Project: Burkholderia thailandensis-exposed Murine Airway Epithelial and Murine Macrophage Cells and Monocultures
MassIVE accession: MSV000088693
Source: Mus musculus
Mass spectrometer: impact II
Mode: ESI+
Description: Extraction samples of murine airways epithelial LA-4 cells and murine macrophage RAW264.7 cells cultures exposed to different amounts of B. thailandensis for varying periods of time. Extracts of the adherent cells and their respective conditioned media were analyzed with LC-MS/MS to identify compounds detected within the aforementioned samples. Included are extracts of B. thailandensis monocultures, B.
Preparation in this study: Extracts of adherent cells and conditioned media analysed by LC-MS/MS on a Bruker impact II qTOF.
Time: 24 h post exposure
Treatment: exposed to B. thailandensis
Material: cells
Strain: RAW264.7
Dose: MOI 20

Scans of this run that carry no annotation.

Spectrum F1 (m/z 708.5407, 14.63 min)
86.095 ... 47
124.999 ... 42
162.076 ... 120
184.073 ... 999
222.097 ... 46
706.535 ... 145
708.539 ... 268

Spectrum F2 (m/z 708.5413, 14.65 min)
86.095 ... 45
124.999 ... 38
162.076 ... 127
184.073 ... 999
222.098 ... 47
706.536 ... 133
708.539 ... 260

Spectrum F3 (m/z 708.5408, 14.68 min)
86.096 ... 41
124.999 ... 42
162.076 ... 135
184.073 ... 999
222.098 ... 51
706.536 ... 153
708.539 ... 278

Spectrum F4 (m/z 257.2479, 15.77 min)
89.059 ... 184
103.075 ... 201
125.097 ... 40
149.132 ... 52
257.248 ... 999

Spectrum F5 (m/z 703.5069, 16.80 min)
89.059 ... 65
133.086 ... 65
184.073 ... 999
703.506 ... 152

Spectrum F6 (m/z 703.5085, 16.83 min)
89.059 ... 53
133.085 ... 42
184.073 ... 999
703.507 ... 117

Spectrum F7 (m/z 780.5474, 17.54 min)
71.048 ... 30
85.028 ... 72
146.981 ... 82
184.073 ... 999
227.201 ... 81
471.403 ... 133
780.550 ... 95

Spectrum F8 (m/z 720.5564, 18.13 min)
86.095 ... 61
184.073 ... 999
385.247 ... 102
720.551 ... 151

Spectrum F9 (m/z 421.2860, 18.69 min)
85.100 ... 46
149.023 ... 152
238.076 ... 25
251.082 ... 999
321.160 ... 64
421.285 ... 351

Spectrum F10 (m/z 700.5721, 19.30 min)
85.100 ... 29
184.074 ... 317
252.270 ... 124
264.269 ... 999
282.279 ... 150
520.507 ... 131
682.559 ... 238

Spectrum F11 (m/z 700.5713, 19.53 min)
86.096 ... 43
184.073 ... 449
264.269 ... 999
520.510 ... 165
682.560 ... 221

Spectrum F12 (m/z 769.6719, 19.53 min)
86.095 ... 50
146.982 ... 85
179.001 ... 134
184.074 ... 999
194.996 ... 94
197.014 ... 43
769.676 ... 143

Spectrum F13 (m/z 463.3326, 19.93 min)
97.004 ... 35
239.083 ... 164
251.082 ... 999
322.169 ... 31
351.207 ... 101
363.207 ... 48
463.333 ... 455

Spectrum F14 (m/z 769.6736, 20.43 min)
86.096 ... 44
164.985 ... 246
179.001 ... 755
180.981 ... 195
184.074 ... 999
194.997 ... 412
197.012 ... 250
213.008 ... 156
229.002 ... 134
249.081 ... 67
769.672 ... 703

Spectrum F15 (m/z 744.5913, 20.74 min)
86.096 ... 39
184.073 ... 999
744.590 ... 155

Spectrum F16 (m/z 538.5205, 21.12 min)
82.065 ... 44
252.270 ... 109
264.269 ... 999
282.280 ... 104
520.508 ... 282

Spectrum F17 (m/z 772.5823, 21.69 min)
86.095 ... 39
184.074 ... 999
770.507 ... 76
772.586 ... 181

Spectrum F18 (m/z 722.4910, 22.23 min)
184.073 ... 115
439.204 ... 250
495.266 ... 939
551.329 ... 395
607.391 ... 136
663.453 ... 999
685.435 ... 120

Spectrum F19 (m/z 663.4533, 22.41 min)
327.078 ... 31
383.141 ... 229
439.203 ... 639
495.266 ... 952
551.327 ... 140
607.390 ... 216
663.452 ... 999

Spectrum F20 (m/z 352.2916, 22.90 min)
86.095 ... 193
96.080 ... 30
184.073 ... 999
264.268 ... 491
